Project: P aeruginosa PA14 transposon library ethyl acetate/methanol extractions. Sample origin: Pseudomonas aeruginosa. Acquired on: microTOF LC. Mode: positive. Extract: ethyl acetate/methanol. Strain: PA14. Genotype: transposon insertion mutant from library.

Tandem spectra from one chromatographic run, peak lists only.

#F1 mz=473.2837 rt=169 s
70.0691:123 169.0984:58 215.1416:69 217.1301:476 222.1061:89 226.1172:63 229.1541:999 230.1633:119 238.1254:58 245.1313:80 247.0571:112 248.0528:63 360.2022:62 469.7365:65

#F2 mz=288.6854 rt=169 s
70.0666:77 110.0738:999 116.0716:196 158.0575:77 169.1316:98 170.0613:90 178.1344:731 183.1459:85 189.1023:85 202.0887:82 223.1556:348 226.1042:106 251.1508:237 270.1828:82

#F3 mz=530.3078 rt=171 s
70.0665:35 120.0819:81 127.0890:222 155.0816:314 156.0849:48 217.1344:95 229.1559:999 230.1590:124 245.1272:43 284.1383:49 286.1783:120 302.1533:83 376.2247:28 383.2272:74

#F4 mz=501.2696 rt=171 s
70.0680:225 136.0749:226 155.0820:388 183.1493:395 213.0892:244 217.1355:248 229.0988:329 230.1143:999 231.1186:262 233.1308:273 245.1327:271 337.2249:451 365.2167:196 399.1957:216

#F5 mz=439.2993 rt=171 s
70.0667:175 86.0997:87 116.0700:50 126.0544:61 145.0474:54 183.1503:312 184.1559:81 196.1082:70 211.1461:348 212.1470:87 229.1574:999 230.1562:53 326.2107:406 327.2041:90

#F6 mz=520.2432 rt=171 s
267.1185:112 272.1388:156 372.6670:154 381.6777:134 387.1869:103 391.6850:305 393.1800:108 394.1886:190 395.1946:107 422.2038:125 463.2135:105 475.7263:999 476.2282:476 511.7203:139

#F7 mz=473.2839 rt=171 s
70.0676:173 150.0566:59 212.0955:59 213.1178:67 215.1418:84 217.1331:408 218.1440:84 227.1023:71 229.1556:999 230.1568:292 376.2325:61 382.1488:71 391.6774:65 393.1926:59

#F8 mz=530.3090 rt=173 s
70.0671:29 120.0808:48 127.0884:211 155.0826:254 183.1496:34 217.1344:45 229.1560:999 230.1587:136 245.1305:26 274.1568:32 284.1393:54 302.1528:33 376.2209:25 399.2015:22

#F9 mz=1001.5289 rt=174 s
155.0816:162 183.1499:263 230.1139:779 233.1286:357 252.1413:224 261.1238:269 337.2234:999 338.2299:234 365.2182:655 366.2240:164 408.1911:172 505.2450:170 594.3299:730 595.3332:312

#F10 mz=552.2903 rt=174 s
130.0498:152 155.0824:297 183.1457:219 194.1046:144 211.1476:531 229.1569:574 230.1548:191 296.1308:371 324.2307:219 326.2035:250 342.1484:511 343.1584:160 439.1960:999 440.1957:219

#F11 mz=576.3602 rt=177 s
110.0756:163 138.0709:88 178.1361:187 183.1482:372 211.1432:442 223.1544:688 224.1617:303 227.1019:121 251.1491:999 252.1389:145 300.1677:91 326.1977:155 330.1919:121 477.2537:99

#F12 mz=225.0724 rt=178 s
123.0241:59 132.9589:56 136.0116:47 144.0357:56 152.0038:47 153.0514:45 170.0629:49 179.0595:999 180.0735:70 181.0746:96 196.0850:68 197.0731:49 207.0542:701 208.0646:58

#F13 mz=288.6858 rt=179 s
83.0568:136 110.0729:999 116.0761:338 178.1338:574 179.1313:115 183.1543:113 206.1255:126 223.1580:443 224.1581:131 234.1226:110 248.9367:126 249.1580:115 251.1480:105 270.1819:136

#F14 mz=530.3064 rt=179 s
120.0797:103 127.0849:195 155.0822:365 184.1044:69 188.0954:60 199.0644:74 217.1331:65 229.1554:999 230.1615:87 268.1501:65 284.1332:101 302.1520:135 342.1112:72 428.7042:65

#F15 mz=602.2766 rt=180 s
120.0797:118 167.0834:101 183.1476:166 211.1492:94 215.0852:85 217.1313:999 218.1340:153 229.1543:186 245.1288:506 257.0952:90 340.1286:245 341.1413:90 360.1915:142 482.1813:81

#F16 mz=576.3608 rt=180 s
110.0745:131 183.1496:273 211.1436:412 223.1564:594 230.1593:117 249.1378:128 251.1507:999 252.1495:190 271.1017:124 272.1416:135 326.2154:200 450.7431:128 461.2948:120 484.2130:135

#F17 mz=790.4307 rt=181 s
120.0830:125 136.0763:99 155.0832:142 217.1318:151 229.1567:515 233.1298:250 245.1288:194 261.1240:238 286.1774:224 383.2279:999 384.2316:443 390.1778:88 505.2419:94 530.2994:146

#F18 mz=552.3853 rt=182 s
70.0673:52 126.0541:72 143.0429:50 183.1488:232 211.1443:457 212.1439:90 229.1558:999 230.1626:81 296.2271:50 324.2275:80 330.6667:46 342.2387:107 391.6892:47 392.2192:65

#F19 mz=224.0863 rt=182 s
131.0037:55 145.0625:47 152.0460:76 153.0527:139 170.0599:63 179.0603:999 180.0625:157 181.0777:139 182.0777:62 196.0872:62 197.0654:276 198.0854:46 207.0557:396 208.0579:100

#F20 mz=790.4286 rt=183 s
120.0815:64 136.0762:82 155.0824:102 217.1349:132 229.1542:691 230.1552:74 233.1300:125 245.1208:118 261.1202:219 286.1775:273 365.2119:95 383.2254:999 384.2363:200 530.2970:133

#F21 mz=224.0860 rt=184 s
119.0551:28 142.0687:33 152.0462:122 153.0461:92 154.1437:34 170.0610:60 171.0682:75 178.0469:32 179.0610:999 180.0653:189 181.0822:38 197.0639:62 207.0540:553 208.0578:153

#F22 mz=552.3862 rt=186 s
86.0967:40 87.0952:30 99.0613:28 183.1493:223 211.1436:560 212.1447:111 229.1564:999 230.1549:75 244.1329:27 306.2207:49 324.2338:99 342.2427:30 360.8834:31 439.2802:49

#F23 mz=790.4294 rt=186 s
127.0903:76 136.0854:81 155.0839:148 183.1457:73 217.1353:132 229.1529:503 233.1265:229 245.1336:129 261.1218:180 286.1751:213 383.2268:999 384.2296:229 408.1912:133 530.2921:106

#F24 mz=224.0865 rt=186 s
117.0607:25 152.0501:80 153.0423:56 154.0482:33 171.0570:33 179.0604:999 180.0660:118 181.0766:136 196.0866:38 197.0676:87 198.0715:36 207.0545:357 208.0625:35 224.0829:84

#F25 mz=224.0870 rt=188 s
129.0416:31 152.0468:104 170.0661:26 171.0522:38 178.0483:24 179.0608:999 180.0617:83 181.0764:88 193.9717:21 196.0894:22 197.0724:65 198.0677:26 207.0547:265 208.0606:85

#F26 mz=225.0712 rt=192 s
103.0464:59 113.9645:86 116.9367:89 120.0449:102 121.0737:91 128.0465:153 152.0495:124 154.0648:64 170.0657:94 171.0518:64 179.0604:999 180.0645:320 207.0601:188 225.0673:365

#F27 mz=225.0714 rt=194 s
126.0182:76 128.0440:74 150.0327:76 152.0484:171 153.0456:133 154.0407:57 171.0692:69 179.0608:999 180.0549:81 196.0897:78 197.0764:64 198.0762:121 207.0629:297 208.0598:55

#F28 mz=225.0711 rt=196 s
120.0435:100 129.0415:97 152.0540:105 170.0612:64 171.0511:183 172.0536:72 173.0835:72 178.0530:58 179.0620:999 180.0610:288 181.0639:61 198.1125:66 207.0557:728

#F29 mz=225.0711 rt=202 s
86.9943:20 152.0517:96 153.0486:89 154.0491:24 170.0613:20 179.0611:999 180.0628:203 181.0644:27 184.0787:21 197.0727:144 198.0767:27 206.0221:28 207.0559:294 208.0638:117

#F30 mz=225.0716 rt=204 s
152.0500:52 153.0478:47 171.0542:36 179.0617:999 180.0613:125 197.0699:59 207.0561:351 208.0595:45

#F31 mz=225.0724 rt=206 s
152.0508:61 153.0478:48 170.0605:37 171.0567:54 179.0614:999 180.0643:146 197.0692:51 207.0565:360 208.0573:51

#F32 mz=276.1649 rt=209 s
130.0717:79 146.0600:84 159.0653:81 175.0604:999 176.0679:81 178.0580:84 186.0542:136 188.0752:84 202.0888:155 234.9590:97 258.1443:262 259.0954:81 274.1826:160 276.1631:231

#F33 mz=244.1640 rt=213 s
83.0860:173 144.0435:178 145.0550:203 152.1013:148 159.0686:999 160.0702:287 162.0617:143 170.0731:143 172.0739:311 173.0866:188 175.0621:287 184.0828:232 185.0833:217 186.0499:386

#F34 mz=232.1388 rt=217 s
104.0518:124 118.0698:143 146.0623:110 147.0743:106 159.0733:97 162.0647:161 171.0768:166 175.0631:999 176.0592:281 196.9658:124 230.1531:248

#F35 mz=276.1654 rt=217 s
104.0453:89 113.0614:97 146.0623:314 159.0707:113 160.0757:83 172.0787:105 175.0627:999 176.0679:91 186.0842:124 188.0714:94 189.0760:86 258.1472:260 274.1863:102 276.1625:201

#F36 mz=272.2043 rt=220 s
117.0539:55 159.0680:442 170.0612:54 172.0719:168 173.0751:50 174.0744:98 175.0717:48 184.0757:342 185.0839:89 198.0855:46 201.8531:98 230.1185:70 270.1841:259 272.2019:999

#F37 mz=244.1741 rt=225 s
146.0624:66 158.0610:75 159.0675:999 160.0706:39 162.0520:90 172.0778:362 173.0827:40 174.0608:46 175.0614:175 183.0683:44 184.0734:126 185.0814:205 186.0784:74 242.1542:118

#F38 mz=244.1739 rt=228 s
120.0570:28 130.0646:67 148.0257:27 158.0622:33 159.0692:482 160.0710:73 162.0537:33 172.0787:89 174.0765:33 175.0636:52 184.0716:29 185.0832:48 242.1575:105 244.1717:999

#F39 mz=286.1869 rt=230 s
130.0642:112 158.0617:164 159.0683:850 160.0767:204 172.0760:460 175.0614:169 176.0681:153 184.0760:223 198.0934:309 199.0929:164 212.1151:134 244.1647:171 270.1837:999 271.1878:110

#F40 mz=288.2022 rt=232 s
159.0683:659 160.0731:185 162.0515:112 172.0760:170 175.0606:111 176.0752:88 183.0707:70 184.0759:214 185.0794:94 187.0891:72 198.0935:129 270.1850:999 271.1861:239 286.1794:378

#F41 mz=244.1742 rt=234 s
141.0978:29 158.0580:27 159.0666:380 160.0683:49 172.0775:114 173.0769:57 174.0618:59 175.0620:124 184.0748:87 185.0844:57 186.0567:38 200.0727:28 242.1525:75 244.1704:999

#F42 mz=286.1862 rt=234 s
146.0620:121 156.0782:204 159.0665:999 162.0561:215 172.0751:261 173.0803:135 175.0625:382 184.0765:896 185.0763:241 186.0612:299 198.0940:310 199.0961:201 226.1132:227 270.1853:339

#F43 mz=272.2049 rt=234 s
145.0546:140 159.0693:999 160.0782:136 162.0498:96 168.0789:67 172.0759:385 173.0822:196 175.0656:140 184.0781:481 185.0849:614 186.0875:298 196.9833:73 198.0852:100 270.1868:886

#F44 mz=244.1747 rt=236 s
120.0447:67 130.0674:77 147.0671:60 159.0681:999 160.0752:201 168.0802:71 172.0735:342 173.0836:153 175.0666:138 184.0771:503 185.0840:179 186.0873:109 188.0688:54 242.1555:281

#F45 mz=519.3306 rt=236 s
129.0992:27 130.9526:29 162.0533:44 199.1003:30 245.1664:41 258.1504:192 260.1653:999 261.1676:138 262.1614:24 300.0017:28 324.9195:33 330.3884:36 477.2949:24 483.2595:25

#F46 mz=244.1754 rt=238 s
158.0617:43 159.0682:999 160.0738:82 172.0755:338 173.0845:64 175.0612:67 183.0686:42 184.0750:195 185.0833:195 186.0872:67 242.1515:128

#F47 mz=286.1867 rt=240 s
146.0599:167 158.0558:139 159.0695:999 162.0543:398 172.0751:335 175.0629:166 176.0648:196 183.0688:143 184.0742:410 188.0692:155 198.0908:479 199.1009:203 200.1050:127 270.1844:132

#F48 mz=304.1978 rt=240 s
130.0667:52 159.0682:185 162.0523:85 174.0577:49 175.0625:52 176.0687:102 184.0753:76 188.0695:65 198.0900:98 202.0906:78 212.1118:71 286.1805:999 287.1825:241 302.2089:44

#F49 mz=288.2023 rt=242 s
158.0578:194 159.0686:584 160.0758:126 162.0556:215 172.0770:235 174.0559:82 175.0662:284 176.0704:89 184.0723:129 185.0854:82 186.0891:430 198.0904:433 199.0980:85 286.1819:999

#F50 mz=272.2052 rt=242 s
154.0650:89 158.0615:149 159.0696:947 160.0764:231 162.0614:85 168.0806:191 169.0820:118 172.0771:722 173.0780:83 184.0754:472 185.0829:430 186.0912:255 198.0887:124 270.1865:999

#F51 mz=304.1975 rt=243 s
158.0602:208 159.0673:210 160.0745:155 172.0763:107 175.0645:113 176.0734:77 186.0598:73 188.0696:115 198.0926:77 214.0773:137 227.1248:71 286.1788:999 287.1904:75 288.1994:91

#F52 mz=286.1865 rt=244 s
146.0595:184 159.0688:999 160.0717:359 162.0544:244 172.0766:718 175.0614:447 183.0710:246 184.0749:500 185.0841:306 186.0620:158 188.0697:201 198.0933:519 199.0947:246 284.1915:222

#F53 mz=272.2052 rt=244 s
146.0571:39 158.0605:39 159.0674:509 160.0709:81 162.0560:49 168.0822:67 172.0756:264 173.0834:62 184.0758:291 185.0831:163 186.0925:121 198.0916:44 270.1848:476 272.2012:999

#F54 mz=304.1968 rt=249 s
147.0653:213 160.0716:70 172.0786:94 175.0585:336 186.0840:86 188.0780:133 200.0583:70 226.9482:81 233.9047:94 283.9279:81 284.1535:130 286.1788:999 287.1781:302 302.1696:193

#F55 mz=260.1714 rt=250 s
130.0644:21 133.0536:24 146.0606:151 147.0689:183 148.0716:36 159.0681:128 162.0584:35 172.0747:27 175.0638:999 176.0690:111 186.0684:21 188.0716:220 189.0767:41

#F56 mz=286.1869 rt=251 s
158.0601:293 159.0680:999 160.0740:319 162.0545:516 175.0619:339 176.0719:244 183.0670:380 184.0765:725 185.0825:275 186.0862:384 198.0903:900 199.0971:236 212.1059:371 226.1227:218

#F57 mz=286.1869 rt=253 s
158.0595:490 159.0681:739 160.0744:187 162.0544:498 172.0755:406 174.0556:171 175.0656:217 183.0704:399 184.0761:920 185.0813:381 198.0915:999 212.1084:214 226.1218:243 240.1424:193

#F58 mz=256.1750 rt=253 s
146.0629:252 147.0735:151 158.0541:84 159.0701:297 172.0781:230 175.0641:717 181.9662:73 184.0830:125 185.0852:71 186.0541:999 187.0938:84 188.0708:177 189.0862:69 198.0947:136

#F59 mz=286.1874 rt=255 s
146.0590:161 158.0587:341 159.0681:997 162.0551:445 172.0759:478 174.0552:178 175.0606:385 183.0693:429 184.0754:926 185.0805:341 188.0678:206 198.0914:999 199.0950:271 240.1383:174

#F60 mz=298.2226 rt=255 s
146.0544:83 157.9896:97 159.0715:373 160.0752:75 161.0811:106 172.0791:267 174.0766:209 181.0726:86 184.0791:214 227.1305:95 240.1396:78 261.1613:78 296.2000:125 298.2197:999

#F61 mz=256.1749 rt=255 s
131.0693:107 146.0607:310 147.0633:210 159.0677:155 162.0533:111 168.0802:159 172.0747:328 175.0637:999 176.0729:258 184.0760:918 185.0805:203 186.0595:800 188.0750:144 256.1730:568

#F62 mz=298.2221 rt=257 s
85.0315:147 142.0684:128 159.0664:999 160.0712:206 168.0799:165 171.1429:156 172.0737:862 173.0870:160 181.0894:138 184.0780:229 198.0896:266 200.0634:138 212.1064:238 296.2002:307

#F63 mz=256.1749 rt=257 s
146.0579:196 147.0630:145 159.0677:928 168.0712:203 172.0724:432 175.0609:999 176.0726:125 184.0787:554 185.0792:307 186.0552:965 188.0685:128 198.0849:175 202.0844:118 256.1738:371

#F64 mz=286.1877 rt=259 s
158.0595:302 159.0687:785 160.0759:148 162.0560:264 172.0770:419 175.0629:292 176.0713:154 183.0689:413 184.0758:999 185.0822:369 198.0914:966 199.0960:201 212.1061:211 240.1400:177

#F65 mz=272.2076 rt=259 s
146.0621:37 158.0595:40 159.0690:963 160.0737:134 168.0803:115 172.0766:620 173.0818:139 175.0636:65 184.0767:999 185.0817:393 186.0899:267 198.0914:90 199.0970:36 270.1853:755

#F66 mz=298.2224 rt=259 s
84.9612:114 130.0642:92 145.0547:174 146.0602:238 158.0598:231 159.0674:999 160.0795:199 171.0458:114 172.0730:388 174.0794:124 175.0619:139 209.0888:100 212.1042:107 296.1975:185

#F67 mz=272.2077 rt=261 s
158.0621:43 159.0690:821 160.0739:152 162.0557:44 168.0826:77 172.0757:412 173.0827:121 175.0664:30 184.0770:617 185.0833:423 186.0900:220 198.0899:67 199.0949:28 270.1865:999

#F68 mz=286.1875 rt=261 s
158.0617:196 159.0690:999 160.0755:125 162.0549:360 172.0757:395 175.0617:236 183.0702:194 184.0764:532 185.0831:123 186.0873:303 188.0712:131 198.0913:528 212.1075:128 284.2017:123

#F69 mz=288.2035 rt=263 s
158.0600:192 159.0686:999 160.0741:168 162.0558:421 172.0766:311 175.0635:242 183.0696:95 184.0755:301 185.0825:137 186.0885:345 188.0693:97 198.0910:366 199.0961:98 286.1799:783

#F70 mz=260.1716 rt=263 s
146.0607:234 147.0682:185 159.0667:55 162.0567:39 172.0788:28 174.0541:32 175.0634:999 176.0681:135 186.0566:290 188.0711:211 189.0782:55 200.0728:29 202.0865:39 258.1488:154

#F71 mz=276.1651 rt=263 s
146.0634:144 147.0664:196 159.0672:384 160.0709:228 162.0577:120 175.0626:914 176.0684:190 186.0897:161 188.0728:283 189.0778:116 202.0864:172 273.2041:501 274.1881:999 276.1621:265

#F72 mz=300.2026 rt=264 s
146.0591:131 158.0630:230 159.0683:381 162.0536:90 172.0769:561 173.0752:108 174.0523:98 175.0616:100 183.0683:133 186.0847:94 196.0723:102 198.0848:106 212.1046:200 298.2167:999

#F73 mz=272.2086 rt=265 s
145.0518:20 158.0597:24 159.0698:874 160.0730:132 168.0804:107 172.0765:604 173.0809:119 175.0630:28 184.0771:803 185.0826:461 186.0900:165 187.0922:24 198.0907:51 270.1867:999

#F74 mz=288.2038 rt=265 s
158.0608:157 159.0688:999 160.0726:94 162.0552:295 172.0760:298 175.0632:156 183.0679:77 184.0766:244 185.0823:63 186.0910:275 188.0696:78 198.0910:182 270.1890:69 286.1809:371

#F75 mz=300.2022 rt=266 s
159.0699:329 162.0533:77 170.0884:72 172.0749:410 173.0833:72 174.0554:198 175.0598:154 177.0724:142 186.0853:89 198.0938:121 216.0960:84 275.8767:91 285.0351:72 298.2164:999

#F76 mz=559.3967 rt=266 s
159.0650:90 160.0634:39 172.0701:49 270.1851:613 271.1862:274 272.2011:999 273.2062:361 274.2065:65 284.2071:37 286.1792:319 288.1959:851 289.1982:271 297.2041:39 491.0112:41

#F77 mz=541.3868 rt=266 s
184.0698:30 185.0777:33 186.0999:33 270.1839:999 271.1891:182 272.2009:851 273.2050:233 274.2065:21 286.1744:29 287.1698:27 405.7141:22 515.8801:26

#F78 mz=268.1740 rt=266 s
158.0607:28 159.0688:293 160.0744:21 167.0736:22 168.0817:89 172.0740:160 184.0766:999 185.0824:578 186.0891:135 198.0927:71 199.0959:26 200.1074:20

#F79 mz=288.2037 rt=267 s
146.0602:63 158.0604:136 159.0692:999 160.0714:145 162.0564:281 172.0757:302 175.0629:161 183.0673:61 184.0757:142 185.0821:61 186.0915:304 198.0904:131 270.1859:59 286.1822:240

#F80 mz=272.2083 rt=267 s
130.0640:42 158.0604:53 159.0691:719 160.0720:154 168.0811:77 172.0761:533 173.0810:120 175.0651:34 184.0757:653 185.0823:433 186.0898:142 198.0920:51 199.0966:24 270.1862:999

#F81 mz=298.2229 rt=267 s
144.0740:102 146.0636:122 159.0677:999 160.0731:329 172.0745:766 173.0795:190 184.0759:148 186.0850:190 188.0654:111 200.1022:131 210.0882:176 212.1046:216 258.1421:108 296.2014:352

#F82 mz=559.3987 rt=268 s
149.0120:33 183.0941:29 186.0875:39 270.1865:447 271.1877:122 272.2021:761 273.2065:132 274.1978:29 286.1840:150 287.1871:124 288.1958:999 289.1971:127 290.2113:59 368.1490:33

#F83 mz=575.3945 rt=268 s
158.0460:24 159.0733:36 172.0787:35 193.0495:21 284.9387:24 286.1792:340 287.1855:93 288.1964:999 289.1964:143 290.1869:21 292.1713:25 306.0939:26 500.8487:23 504.2351:29

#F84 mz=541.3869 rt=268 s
170.9685:21 188.0957:24 199.1006:43 241.2239:21 270.1876:999 271.1851:215 272.2013:774 273.1987:70 274.0697:26 284.2035:33 286.1842:62 288.1973:43 333.9670:33

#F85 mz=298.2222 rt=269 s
130.0696:53 158.0589:95 159.0686:999 160.0761:137 172.0754:657 173.0813:162 183.0663:76 184.0784:136 186.0903:139 198.0921:88 212.1067:97 272.9736:53 281.0039:53 296.2043:199

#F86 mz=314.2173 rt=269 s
159.0638:804 162.0537:185 172.0774:520 175.0675:144 176.0734:250 183.0685:325 184.0764:209 185.0779:332 188.0522:116 189.0717:154 228.0977:212 263.1124:185 312.1908:116 314.2130:999

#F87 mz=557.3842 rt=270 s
132.0420:40 159.0735:44 162.0572:50 270.1847:999 271.1887:382 272.2001:826 273.2024:203 284.2014:65 286.1796:707 287.1849:234 288.1978:409 289.1914:112 298.2165:107 319.0985:38

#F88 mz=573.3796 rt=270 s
184.0789:23 185.0797:21 186.0907:23 226.1236:48 227.1503:27 269.1664:23 272.1978:31 284.1970:60 286.1817:999 287.1863:130 288.1950:553 289.1970:103 294.9455:24 298.2191:42

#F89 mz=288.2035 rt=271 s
158.0596:244 159.0687:945 160.0730:197 162.0561:299 172.0762:313 175.0628:241 183.0687:181 184.0759:488 185.0824:180 186.0875:311 188.0708:129 198.0923:682 199.0962:117 286.1812:999

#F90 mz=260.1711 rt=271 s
146.0611:199 147.0682:191 148.0721:67 158.0620:27 162.0511:31 174.0515:55 175.0639:999 176.0675:174 186.0550:435 188.0732:169 189.0745:34 190.0821:32 202.0854:29 258.1500:174

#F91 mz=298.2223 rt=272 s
158.0594:78 159.0686:763 160.0728:83 172.0752:999 173.0786:190 176.0733:75 183.0644:77 184.0766:135 185.0788:94 186.0952:112 198.0878:74 200.1111:92 242.1553:96 296.2003:291
